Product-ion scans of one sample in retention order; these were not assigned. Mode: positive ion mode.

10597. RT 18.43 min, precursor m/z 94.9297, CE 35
very strong (> 50 %) at m/z 55.2103 56.1647 61.7251 63.7919 68.5041 78.5169 79.9554 85.6475 94.9299.

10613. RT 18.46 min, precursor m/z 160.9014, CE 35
very strong (> 50 %) at m/z 52.9484 73.9846 78.0286 160.9020.

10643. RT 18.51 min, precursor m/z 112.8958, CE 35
very strong (> 50 %) at m/z 112.8961.
strong (15–50 %) at m/z 56.3083 57.1305 59.8441 86.9541 107.3114.

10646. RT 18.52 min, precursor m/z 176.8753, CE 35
very strong (> 50 %) at m/z 176.8763.
strong (15–50 %) at m/z 51.0798 98.9758 115.0455.

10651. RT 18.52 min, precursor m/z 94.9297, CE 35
very strong (> 50 %) at m/z 61.0841 94.9299.

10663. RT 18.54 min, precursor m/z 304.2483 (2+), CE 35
very strong (> 50 %) at m/z 69.0703 111.1173.
strong (15–50 %) at m/z 199.1699.
weak (≤ 4 %) at m/z 55.0545 112.8961 114.8934.

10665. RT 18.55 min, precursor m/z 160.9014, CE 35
very strong (> 50 %) at m/z 57.0323 146.9107 154.1853 160.9020.

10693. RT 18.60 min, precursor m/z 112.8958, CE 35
very strong (> 50 %) at m/z 51.1600 53.1469 55.4258 63.7242 75.7381 78.5940 79.1035 86.2293 93.2080 104.8265.

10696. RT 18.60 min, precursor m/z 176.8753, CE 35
very strong (> 50 %) at m/z 176.8758.
strong (15–50 %) at m/z 98.9756.
medium (4–15 %) at m/z 82.8983 124.1577.

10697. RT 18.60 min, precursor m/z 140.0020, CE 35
very strong (> 50 %) at m/z 69.0340.
medium (4–15 %) at m/z 55.0545 83.0495.

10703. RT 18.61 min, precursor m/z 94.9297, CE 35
very strong (> 50 %) at m/z 62.8849 64.9915 94.9298.

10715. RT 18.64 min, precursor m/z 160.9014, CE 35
very strong (> 50 %) at m/z 137.1401 147.8676 160.9020.
strong (15–50 %) at m/z 119.9550.

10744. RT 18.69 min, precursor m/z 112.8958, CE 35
very strong (> 50 %) at m/z 112.8960.
strong (15–50 %) at m/z 50.9279 52.9732 79.0134 97.0832.

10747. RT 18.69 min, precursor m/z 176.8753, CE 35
very strong (> 50 %) at m/z 176.8761.
strong (15–50 %) at m/z 86.0482 91.9888 117.8574.

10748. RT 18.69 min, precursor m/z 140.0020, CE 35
very strong (> 50 %) at m/z 69.0339.
strong (15–50 %) at m/z 58.0571 116.9864 124.8333.

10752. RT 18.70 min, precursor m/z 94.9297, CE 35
very strong (> 50 %) at m/z 63.9648 83.0278 87.9294.

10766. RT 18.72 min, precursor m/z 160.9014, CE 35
very strong (> 50 %) at m/z 50.1722 53.5005 57.8387 75.4712 84.6180 98.6866 128.2315 139.2643 141.5564 160.9020.

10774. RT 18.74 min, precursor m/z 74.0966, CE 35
very strong (> 50 %) at m/z 74.0969.

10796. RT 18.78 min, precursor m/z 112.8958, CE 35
very strong (> 50 %) at m/z 83.1472 100.6887 112.8960.

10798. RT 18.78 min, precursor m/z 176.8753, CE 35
very strong (> 50 %) at m/z 176.8760.
strong (15–50 %) at m/z 65.9906 98.9758 149.0238 162.8582.
medium (4–15 %) at m/z 57.0642 157.8663.

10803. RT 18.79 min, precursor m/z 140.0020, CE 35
very strong (> 50 %) at m/z 69.0339.
strong (15–50 %) at m/z 51.4341 59.6264 60.5363 78.3269 90.7111 98.9757 108.2597 109.4314 122.7750.

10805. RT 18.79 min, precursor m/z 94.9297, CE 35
very strong (> 50 %) at m/z 57.9002 61.9239.

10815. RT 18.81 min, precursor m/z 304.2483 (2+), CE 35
very strong (> 50 %) at m/z 69.0703 111.1174.
strong (15–50 %) at m/z 199.1699.
medium (4–15 %) at m/z 112.8961.
weak (≤ 4 %) at m/z 55.0545.

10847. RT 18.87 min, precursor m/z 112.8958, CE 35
very strong (> 50 %) at m/z 84.0811 112.8961.
strong (15–50 %) at m/z 81.9501.

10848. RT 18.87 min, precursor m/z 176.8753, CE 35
very strong (> 50 %) at m/z 176.8760.
strong (15–50 %) at m/z 64.6632 70.7257 81.7022 91.4932 97.3640 110.2585 111.0796 114.2734 129.5753.

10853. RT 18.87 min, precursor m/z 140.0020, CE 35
very strong (> 50 %) at m/z 69.0339.
medium (4–15 %) at m/z 65.0101 83.0013 84.9077 103.1318.

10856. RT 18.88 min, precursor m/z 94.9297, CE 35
very strong (> 50 %) at m/z 50.0623 58.0730 75.9387.

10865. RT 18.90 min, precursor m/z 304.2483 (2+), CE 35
very strong (> 50 %) at m/z 69.0703 111.1174.
strong (15–50 %) at m/z 199.1700.
medium (4–15 %) at m/z 112.8962.
weak (≤ 4 %) at m/z 264.1462.

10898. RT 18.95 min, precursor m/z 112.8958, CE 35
very strong (> 50 %) at m/z 53.4052 100.6615.

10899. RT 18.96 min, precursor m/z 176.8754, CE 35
very strong (> 50 %) at m/z 176.8758.
strong (15–50 %) at m/z 55.0743 60.6088 67.6851 71.8739 78.2272 98.9754 171.7523 173.5469.

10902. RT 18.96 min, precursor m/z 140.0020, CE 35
very strong (> 50 %) at m/z 69.0338.
medium (4–15 %) at m/z 60.0152 65.9926 70.0371 104.1146.

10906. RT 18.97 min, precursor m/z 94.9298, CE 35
very strong (> 50 %) at m/z 57.9233 69.0519 80.9755 94.9300.

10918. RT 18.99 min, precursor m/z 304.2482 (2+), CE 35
very strong (> 50 %) at m/z 69.0703 111.1174.
strong (15–50 %) at m/z 199.1701.
medium (4–15 %) at m/z 112.8959 173.5357.
weak (≤ 4 %) at m/z 57.9275 83.0859 104.7758.

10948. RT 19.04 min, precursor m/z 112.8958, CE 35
very strong (> 50 %) at m/z 65.9800 103.0138 106.0788 112.8962.
strong (15–50 %) at m/z 55.0863.

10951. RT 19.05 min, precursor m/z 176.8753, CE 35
very strong (> 50 %) at m/z 173.5463 176.8759.
strong (15–50 %) at m/z 51.0315 52.2687 53.8763 60.6362 64.7336 66.5244 75.3102 148.2080.

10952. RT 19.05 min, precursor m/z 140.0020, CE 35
very strong (> 50 %) at m/z 69.0338.
strong (15–50 %) at m/z 57.9971 98.1151 98.9756.

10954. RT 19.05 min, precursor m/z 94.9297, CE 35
very strong (> 50 %) at m/z 59.9525 71.0784 73.0747 73.0778 83.8676 94.9301.

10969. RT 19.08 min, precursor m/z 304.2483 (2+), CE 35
very strong (> 50 %) at m/z 69.0703 111.1174.
strong (15–50 %) at m/z 199.1699.
medium (4–15 %) at m/z 112.8961.
weak (≤ 4 %) at m/z 114.8931.

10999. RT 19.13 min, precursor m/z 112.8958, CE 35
very strong (> 50 %) at m/z 112.8959.
strong (15–50 %) at m/z 52.8648 55.3579 67.4882 82.3650 97.1556.

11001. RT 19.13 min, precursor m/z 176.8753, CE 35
very strong (> 50 %) at m/z 176.8760.
strong (15–50 %) at m/z 75.8791 115.0154.
medium (4–15 %) at m/z 53.0661 118.0557.

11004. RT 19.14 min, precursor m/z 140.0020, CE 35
very strong (> 50 %) at m/z 69.0339.
strong (15–50 %) at m/z 66.9218.
medium (4–15 %) at m/z 79.0085 99.1206.

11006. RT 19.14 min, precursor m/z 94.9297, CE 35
very strong (> 50 %) at m/z 58.8893 94.9297.

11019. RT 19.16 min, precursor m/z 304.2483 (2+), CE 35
very strong (> 50 %) at m/z 69.0703 111.1173.
strong (15–50 %) at m/z 199.1699.
medium (4–15 %) at m/z 114.8937 173.5479.
weak (≤ 4 %) at m/z 112.8960 173.5341.

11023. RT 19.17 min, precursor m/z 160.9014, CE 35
very strong (> 50 %) at m/z 104.4748 160.9020.
strong (15–50 %) at m/z 63.1841 78.6051 79.0340 82.5729 117.2034 131.2621 151.2796 156.7943.

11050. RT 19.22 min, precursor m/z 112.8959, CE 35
very strong (> 50 %) at m/z 61.0647 98.0081 108.0496.

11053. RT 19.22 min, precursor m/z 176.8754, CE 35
very strong (> 50 %) at m/z 176.8757.
strong (15–50 %) at m/z 65.0735 98.9757 105.9891 128.8624 135.1288 144.9727 149.0234.

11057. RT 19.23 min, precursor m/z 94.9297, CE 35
very strong (> 50 %) at m/z 51.5635 51.8462 57.3121 58.6695 59.2519 63.1302 63.8280 64.6233 66.9613 68.8567.

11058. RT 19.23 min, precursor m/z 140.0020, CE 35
very strong (> 50 %) at m/z 69.0339.
strong (15–50 %) at m/z 59.9701 107.0474 123.1109.

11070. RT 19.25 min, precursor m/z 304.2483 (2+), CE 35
very strong (> 50 %) at m/z 69.0703 111.1173.
strong (15–50 %) at m/z 199.1698.
medium (4–15 %) at m/z 112.8961 114.8934.

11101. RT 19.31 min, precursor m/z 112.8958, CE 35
very strong (> 50 %) at m/z 50.8626 52.8842 57.6546 61.1485 85.8423 112.8961.

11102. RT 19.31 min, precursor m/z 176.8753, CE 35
very strong (> 50 %) at m/z 176.8760.
strong (15–50 %) at m/z 66.4265 94.7258 97.2282 127.3146 131.1954 135.2738 158.3060 158.5831 173.5367.

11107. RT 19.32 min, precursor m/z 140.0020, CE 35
very strong (> 50 %) at m/z 69.0339.
strong (15–50 %) at m/z 78.8937 102.0288.

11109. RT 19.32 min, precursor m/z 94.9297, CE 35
very strong (> 50 %) at m/z 66.0381 67.0546 94.9300.

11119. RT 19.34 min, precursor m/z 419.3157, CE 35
very strong (> 50 %) at m/z 71.0860 149.0239.
strong (15–50 %) at m/z 57.0701 85.1016.

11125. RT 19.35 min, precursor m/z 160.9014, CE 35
very strong (> 50 %) at m/z 50.8176 55.9327 59.8797 63.1308 79.3307 81.3103 90.4308 123.5048 125.4360.

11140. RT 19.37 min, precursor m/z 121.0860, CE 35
very strong (> 50 %) at m/z 52.0425 54.2395 54.3227 55.6536 61.2922 62.8212 70.0635 80.2857 87.7992.

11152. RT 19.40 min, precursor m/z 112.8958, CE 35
very strong (> 50 %) at m/z 53.1149 85.2413 105.1936 112.8961.

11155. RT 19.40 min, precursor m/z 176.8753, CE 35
very strong (> 50 %) at m/z 176.8762.
strong (15–50 %) at m/z 109.9600 123.9694.
medium (4–15 %) at m/z 58.0466.

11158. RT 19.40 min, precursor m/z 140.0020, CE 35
very strong (> 50 %) at m/z 69.0339.
strong (15–50 %) at m/z 52.0539 85.0894.

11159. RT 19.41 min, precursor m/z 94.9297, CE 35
very strong (> 50 %) at m/z 51.8588 64.5086 67.8388 73.3814 77.6677 79.5724 80.1570.

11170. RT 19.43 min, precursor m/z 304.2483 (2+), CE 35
very strong (> 50 %) at m/z 69.0703 111.1173.
strong (15–50 %) at m/z 199.1699.
medium (4–15 %) at m/z 112.8961.
weak (≤ 4 %) at m/z 55.0545 62.9643 114.8934 196.9732 384.2358 430.0348.

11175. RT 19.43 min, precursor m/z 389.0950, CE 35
very strong (> 50 %) at m/z 176.8756 389.0966.
strong (15–50 %) at m/z 86.9443 99.9664 104.9676 313.3680 371.2406.

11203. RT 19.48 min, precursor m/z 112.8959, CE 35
very strong (> 50 %) at m/z 62.7950 85.9374 88.6417 91.6397 91.7625 112.8960.

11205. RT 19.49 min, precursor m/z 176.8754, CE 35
very strong (> 50 %) at m/z 176.8761.
strong (15–50 %) at m/z 60.9284 111.0795 149.0236.

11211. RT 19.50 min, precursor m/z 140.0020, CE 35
very strong (> 50 %) at m/z 69.0337.
strong (15–50 %) at m/z 53.0064.

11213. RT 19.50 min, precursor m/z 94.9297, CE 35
very strong (> 50 %) at m/z 57.0752 94.9299.

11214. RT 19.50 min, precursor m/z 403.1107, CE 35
very strong (> 50 %) at m/z 53.9748 112.8959 140.1865 150.1600 176.8757 228.9429 338.3452 356.1707 403.1117.

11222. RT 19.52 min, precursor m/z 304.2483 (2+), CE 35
very strong (> 50 %) at m/z 69.0703 111.1174.
strong (15–50 %) at m/z 199.1702.
medium (4–15 %) at m/z 51.8523 112.8961 114.8932 137.4328 328.7021 501.4348.
weak (≤ 4 %) at m/z 153.5792.

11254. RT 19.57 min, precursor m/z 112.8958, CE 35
very strong (> 50 %) at m/z 112.8959.
strong (15–50 %) at m/z 58.3945 84.3097 96.9540 97.8392 102.5324.

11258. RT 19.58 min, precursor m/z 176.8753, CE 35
very strong (> 50 %) at m/z 176.8762.
strong (15–50 %) at m/z 61.0543 78.0597 141.1183 153.2007 166.0912.

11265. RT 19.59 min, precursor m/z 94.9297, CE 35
very strong (> 50 %) at m/z 57.9505 79.1115 94.9298.

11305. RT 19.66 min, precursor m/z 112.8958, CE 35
very strong (> 50 %) at m/z 112.8961.
strong (15–50 %) at m/z 63.9655 73.0003.

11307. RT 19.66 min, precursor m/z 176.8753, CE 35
very strong (> 50 %) at m/z 176.8757.
strong (15–50 %) at m/z 75.1032 88.9857 99.0825 106.1220 111.0797 120.0355 151.1152.
medium (4–15 %) at m/z 85.0730.

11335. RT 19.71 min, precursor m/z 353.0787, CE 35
very strong (> 50 %) at m/z 162.1284.
strong (15–50 %) at m/z 149.9675 176.8758 244.1577.
medium (4–15 %) at m/z 149.9757 149.9919 156.8050 168.8338 190.0870 209.0964.

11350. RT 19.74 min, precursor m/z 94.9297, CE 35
very strong (> 50 %) at m/z 73.7447 75.0952 94.9300.

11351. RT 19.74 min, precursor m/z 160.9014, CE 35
very strong (> 50 %) at m/z 58.9390 147.0965 157.1450 160.9020.
strong (15–50 %) at m/z 73.9259.

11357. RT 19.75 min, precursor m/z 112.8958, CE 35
very strong (> 50 %) at m/z 112.8961.
strong (15–50 %) at m/z 50.8794 51.1442 53.2766 53.5594 59.4400 98.3627.

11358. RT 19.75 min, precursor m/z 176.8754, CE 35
very strong (> 50 %) at m/z 176.8759.
strong (15–50 %) at m/z 74.9603.
medium (4–15 %) at m/z 59.0022 111.0727.

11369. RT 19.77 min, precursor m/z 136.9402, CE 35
very strong (> 50 %) at m/z 81.0702 95.0858 135.0571.
strong (15–50 %) at m/z 102.0308 112.8625 115.8418.

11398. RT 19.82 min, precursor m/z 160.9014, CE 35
very strong (> 50 %) at m/z 160.9019.
strong (15–50 %) at m/z 58.0231 72.0234 97.9758 155.8190.

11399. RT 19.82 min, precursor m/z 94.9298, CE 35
very strong (> 50 %) at m/z 65.1968 66.8056 92.7052 94.9301.

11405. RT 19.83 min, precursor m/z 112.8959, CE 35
very strong (> 50 %) at m/z 112.8960.
strong (15–50 %) at m/z 72.9829 105.0628.

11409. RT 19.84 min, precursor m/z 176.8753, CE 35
very strong (> 50 %) at m/z 176.8758.
strong (15–50 %) at m/z 86.0946 87.0622 145.1818.
medium (4–15 %) at m/z 58.0416.

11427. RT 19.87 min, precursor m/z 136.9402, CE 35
very strong (> 50 %) at m/z 81.0700 95.0859.
strong (15–50 %) at m/z 113.0827.

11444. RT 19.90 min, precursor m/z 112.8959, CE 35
very strong (> 50 %) at m/z 112.8961.
strong (15–50 %) at m/z 54.0807 74.0896.

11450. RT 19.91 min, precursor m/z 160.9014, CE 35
very strong (> 50 %) at m/z 160.9019.
strong (15–50 %) at m/z 73.9635 88.1240 113.1217 142.0679.

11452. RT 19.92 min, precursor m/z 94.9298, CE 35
very strong (> 50 %) at m/z 57.9615 71.9719 94.9301.

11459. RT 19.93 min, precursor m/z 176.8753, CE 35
very strong (> 50 %) at m/z 176.8760.
strong (15–50 %) at m/z 78.0896 111.0792.
medium (4–15 %) at m/z 113.9243 143.0333.

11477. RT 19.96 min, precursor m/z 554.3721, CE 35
very strong (> 50 %) at m/z 176.8755 554.3738.
strong (15–50 %) at m/z 112.8961 147.1133 162.1802.

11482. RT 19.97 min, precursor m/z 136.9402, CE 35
very strong (> 50 %) at m/z 81.0701.
strong (15–50 %) at m/z 91.0544 99.8913.

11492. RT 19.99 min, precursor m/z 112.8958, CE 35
very strong (> 50 %) at m/z 112.8960.
strong (15–50 %) at m/z 62.2527 67.0404 69.4208 72.4726 82.6059.

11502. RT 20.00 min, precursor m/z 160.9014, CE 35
very strong (> 50 %) at m/z 51.4365 52.1786 58.8571 60.3237 87.7663 100.5050 160.9016.

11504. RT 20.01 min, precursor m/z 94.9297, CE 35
very strong (> 50 %) at m/z 53.9978 55.8701 58.4616 72.8006 79.8631 91.1644.

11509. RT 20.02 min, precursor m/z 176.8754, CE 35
very strong (> 50 %) at m/z 176.8760.
strong (15–50 %) at m/z 111.0794.
medium (4–15 %) at m/z 50.0597 83.0777.

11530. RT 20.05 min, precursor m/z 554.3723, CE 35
very strong (> 50 %) at m/z 176.8758 554.3756.
strong (15–50 %) at m/z 65.8919 65.9815 70.9982 153.0053 187.9595 320.8420 466.8414.

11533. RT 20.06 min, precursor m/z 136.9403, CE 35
very strong (> 50 %) at m/z 81.0702 112.9098 128.0312.
strong (15–50 %) at m/z 76.9411 127.1680.

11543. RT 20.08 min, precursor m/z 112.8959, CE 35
very strong (> 50 %) at m/z 112.8962.
strong (15–50 %) at m/z 50.9476 63.9618 70.0654 80.0640.

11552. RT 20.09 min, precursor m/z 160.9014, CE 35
very strong (> 50 %) at m/z 67.0540 77.9299 114.9054 120.0045.

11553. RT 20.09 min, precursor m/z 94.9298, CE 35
very strong (> 50 %) at m/z 53.9977 94.9299.

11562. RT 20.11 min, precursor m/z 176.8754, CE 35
very strong (> 50 %) at m/z 176.8759.
medium (4–15 %) at m/z 51.2393 53.2027 57.5220 60.3594 72.2390 92.6478 105.1243 114.2432 154.2770.

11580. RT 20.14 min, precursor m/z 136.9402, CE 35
very strong (> 50 %) at m/z 81.0703.
strong (15–50 %) at m/z 52.9839 60.0364 95.0920.

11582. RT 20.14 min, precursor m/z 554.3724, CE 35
very strong (> 50 %) at m/z 69.0250 112.8963 160.9016 176.8759 280.0042 284.3243 296.1801 430.7059 554.3757.
strong (15–50 %) at m/z 219.8943.

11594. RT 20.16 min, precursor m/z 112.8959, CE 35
very strong (> 50 %) at m/z 112.8961.
strong (15–50 %) at m/z 81.9235 92.0051.

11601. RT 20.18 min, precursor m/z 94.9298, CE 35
very strong (> 50 %) at m/z 51.0557 53.9977 65.9325 73.0679 81.9471 94.9298.

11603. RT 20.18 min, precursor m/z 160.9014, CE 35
very strong (> 50 %) at m/z 160.9019.
strong (15–50 %) at m/z 56.9668 77.0840 88.0789 120.0560 134.1083.

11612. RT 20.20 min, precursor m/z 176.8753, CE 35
very strong (> 50 %) at m/z 176.8760.
medium (4–15 %) at m/z 52.5224 53.2105 53.7716 78.1393 79.5579 83.1572 113.6510 116.5640 172.8606.

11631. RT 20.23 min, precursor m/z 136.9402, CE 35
very strong (> 50 %) at m/z 50.9925 50.9940 62.9217 67.0774 81.0702.

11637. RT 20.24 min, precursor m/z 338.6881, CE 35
very strong (> 50 %) at m/z 112.8962 114.8935 176.8760.
strong (15–50 %) at m/z 68.9478 116.8913 261.9844.
medium (4–15 %) at m/z 151.9282 217.9661.

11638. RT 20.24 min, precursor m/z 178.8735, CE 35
very strong (> 50 %) at m/z 60.0268 72.9753 88.0222 91.9994.

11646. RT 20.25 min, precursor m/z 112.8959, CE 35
very strong (> 50 %) at m/z 112.8961.
strong (15–50 %) at m/z 50.9496 51.0087 87.0736 94.1122.

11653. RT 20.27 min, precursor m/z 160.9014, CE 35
very strong (> 50 %) at m/z 150.3698 160.9020.
strong (15–50 %) at m/z 50.8747 62.5738 64.8740 69.5408 75.6185 117.5322 132.8273 137.9457.

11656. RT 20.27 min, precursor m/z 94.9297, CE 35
very strong (> 50 %) at m/z 53.9977 66.0130 87.1149.

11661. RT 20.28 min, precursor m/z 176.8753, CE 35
very strong (> 50 %) at m/z 176.8758.
strong (15–50 %) at m/z 145.2809 147.2051.
medium (4–15 %) at m/z 50.3009 51.8562 58.8235 60.2345 60.7977 87.1713 103.8356.

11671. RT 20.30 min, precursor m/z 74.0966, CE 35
very strong (> 50 %) at m/z 74.0969.
medium (4–15 %) at m/z 56.0244.

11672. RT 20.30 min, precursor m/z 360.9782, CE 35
very strong (> 50 %) at m/z 88.0220 112.8962 116.0534 360.9795.
strong (15–50 %) at m/z 94.9299.
medium (4–15 %) at m/z 59.9906 69.9019 82.9848 176.8764 325.8748.

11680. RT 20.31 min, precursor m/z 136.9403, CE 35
very strong (> 50 %) at m/z 81.0702.

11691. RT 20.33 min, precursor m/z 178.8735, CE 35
very strong (> 50 %) at m/z 88.0220 91.0546 119.0495 150.9999 178.8741.
strong (15–50 %) at m/z 50.9916 58.0266 124.9959 149.0337.

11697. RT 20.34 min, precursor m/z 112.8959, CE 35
very strong (> 50 %) at m/z 112.8960.
strong (15–50 %) at m/z 68.0486 79.0161.

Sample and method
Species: Vibrio cholerae
MS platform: Thermo Fusion Orbitrap
Sample: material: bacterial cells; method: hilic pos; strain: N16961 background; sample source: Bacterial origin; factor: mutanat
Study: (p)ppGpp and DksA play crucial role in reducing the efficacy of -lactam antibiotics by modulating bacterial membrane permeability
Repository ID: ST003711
